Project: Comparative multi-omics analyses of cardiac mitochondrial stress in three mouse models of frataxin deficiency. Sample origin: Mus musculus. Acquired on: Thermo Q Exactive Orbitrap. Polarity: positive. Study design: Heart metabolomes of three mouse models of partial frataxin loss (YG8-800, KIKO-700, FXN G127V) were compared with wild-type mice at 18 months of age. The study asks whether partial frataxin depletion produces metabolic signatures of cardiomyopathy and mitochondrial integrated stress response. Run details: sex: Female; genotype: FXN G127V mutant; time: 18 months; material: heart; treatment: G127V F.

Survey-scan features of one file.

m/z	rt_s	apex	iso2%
158.093	662	1.2e5	-
491.060	662	8.6e4	-
142.050	662	8.4e4	-
820.148	662	5.9e4	-
156.102	662	5.2e4	-
74.124	662	4.6e4	-
717.116	663	2.2e5	-
133.097	663	1.9e5	-
160.074	663	1.2e5	-
541.148	663	8.9e4	-
387.190	663	8.0e4	-
262.103	663	5.1e4	-
301.052	663	4.7e4	-
117.074	663	4.5e4	-
156.066	663	4.2e4	-
252.108	664	1.1e5	-
159.083	664	1.0e5	-
136.057	664	6.6e4	-
199.108	664	5.3e4	-
870.229	664	3.9e4	-
74.013	665	2.7e5	-
70.065	665	1.4e5	-
333.570	665	1.2e5	-
74.012	665	9.8e4	-
115.087	666	3.3e5	-
176.109	666	2.9e5	-
176.093	666	2.4e5	-
523.166	666	2.3e5	-
97.028	666	2.2e5	-
87.016	666	1.6e5	-
204.087	666	1.3e5	-
98.984	666	1.3e5	-
152.082	666	9.6e4	-
74.125	666	6.0e4	-
77.236	668	1.3e5	-
106.053	668	9.5e4	-
137.059	668	8.7e4	-
97.026	668	5.5e4	-
176.071	668	4.7e4	-
176.119	668	3.9e4	-
77.234	668	3.8e4	-
411.066	668	2.9e4	-
348.099	669	2.0e5	-
348.035	669	1.2e5	-
305.102	669	6.5e4	-
178.050	669	3.8e4	-
251.070	670	3.1e5	-
878.200	670	2.1e5	-
359.168	670	1.7e5	-
220.081	670	1.4e5	-
238.092	670	1.1e5	-
849.198	670	6.8e4	-
119.035	670	5.1e4	-
113.035	670	4.7e4	-
148.080	671	3.6e5	-
166.026	671	3.1e5	-
125.000	671	3.0e5	-
635.138	671	2.6e5	-
98.984	671	1.4e5	-
176.097	671	1.4e5	-
395.162	671	1.3e5	-
129.102	671	1.1e5	-
553.119	671	9.9e4	-
164.136	671	8.2e4	-
726.191	671	6.4e4	-
123.058	671	5.9e4	-
207.078	671	5.9e4	-
457.169	671	5.7e4	-
107.070	671	4.9e4	-
252.054	671	2.9e4	-
360.150	672	1.8e5	-
219.098	672	1.6e5	-
471.141	672	1.1e5	-
115.095	672	7.7e4	-
482.198	672	5.2e4	-
140.011	674	1.5e5	-
483.187	674	1.2e5	-
973.215	674	9.4e4	-
287.037	674	8.1e4	-
154.061	674	5.8e4	-
184.110	674	5.6e4	-
373.322	674	5.4e4	-
305.170	674	5.3e4	-
184.046	675	8.7e4	-
272.060	675	5.0e4	-
163.076	675	5.0e4	-
133.105	675	3.8e4	-
114.070	676	9.5e4	-
308.062	676	9.1e4	-
962.238	676	8.4e4	-
401.110	676	6.7e4	-
838.219	676	5.9e4	-
122.085	676	4.8e4	-
242.126	676	4.8e4	-
123.092	676	4.1e4	-
428.179	677	3.6e5	-
595.159	677	1.9e5	-
77.021	677	1.5e5	-
351.058	677	5.3e4	-
122.077	677	5.2e4	-
832.240	677	4.2e4	-
181.044	677	4.1e4	-
233.059	679	4.1e5	-
513.140	679	2.2e5	-
162.022	679	1.9e5	-
290.080	679	9.6e4	-
166.052	679	8.9e4	-
387.064	679	8.8e4	-
922.259	679	7.3e4	-
346.038	679	6.3e4	-
115.050	679	5.6e4	-
320.091	679	5.2e4	-
678.138	679	5.1e4	-
294.228	679	5.1e4	-
183.062	679	4.9e4	-
159.100	679	4.8e4	-
76.020	679	4.5e4	-
239.128	679	4.4e4	-
76.021	680	1.4e5	-
218.113	680	7.6e4	-
798.240	680	7.6e4	-
156.042	680	7.4e4	-
358.073	680	7.2e4	-
201.123	680	5.2e4	-
435.161	680	4.2e4	-
241.155	680	3.6e4	-
146.165	681	1.9e5	-
283.041	681	1.2e5	-
269.080	681	6.2e4	-
199.039	681	5.3e4	-
333.169	681	5.1e4	-
106.086	681	4.9e4	-
155.118	681	4.9e4	-
336.140	681	4.0e4	-
133.076	681	3.2e4	-
104.107	682	1.2e5	-
645.132	682	9.8e4	-
97.076	682	9.3e4	-
146.118	682	6.5e4	-
416.373	682	5.7e4	-
144.102	682	5.5e4	-
227.103	682	5.2e4	-
984.216	682	4.7e4	-
173.128	682	4.4e4	-
232.129	682	4.3e4	-
456.201	682	3.9e4	-
126.091	682	3.8e4	-
519.179	683	2.4e5	-
290.087	683	2.2e5	-
291.065	683	2.2e5	-
653.122	683	1.4e5	-
114.062	683	9.0e4	-
659.139	683	7.9e4	-
142.032	683	7.5e4	-
72.081	683	7.2e4	-
262.151	683	6.4e4	-
340.081	683	4.8e4	-
180.052	683	4.8e4	-
493.091	685	2.6e5	-
677.137	685	1.8e5	-
219.109	685	1.1e5	-
218.102	685	1.0e5	-
306.076	685	9.8e4	-
589.282	685	7.3e4	-
357.123	685	6.6e4	-
227.114	685	6.3e4	-
289.162	685	6.2e4	-
490.177	685	5.9e4	-
118.065	685	5.0e4	-
473.162	686	1.7e5	-
230.140	686	8.9e4	-
626.155	686	6.9e4	-
210.113	686	5.9e4	-
371.056	686	5.5e4	-
175.071	687	3.9e5	-
130.045	687	3.4e5	-
198.043	687	3.0e5	-
270.101	687	2.3e5	-
352.055	687	2.1e5	-
477.114	687	1.5e5	-
143.081	687	1.4e5	-
245.059	687	1.2e5	-
152.038	687	1.2e5	-
171.138	687	1.0e5	-
149.024	687	1.0e5	-
180.045	687	9.6e4	-
124.076	687	8.8e4	-
80.049	687	8.7e4	-
95.024	687	8.3e4	-
252.083	687	7.4e4	-
481.117	687	7.4e4	-
195.088	687	7.3e4	-
515.074	687	6.5e4	-
322.070	687	4.3e4	-
287.055	687	4.0e4	-
275.171	687	3.5e4	-
152.057	687	3.3e4	-
172.072	688	3.2e5	-
130.054	688	3.1e5	-
125.107	688	1.6e5	-
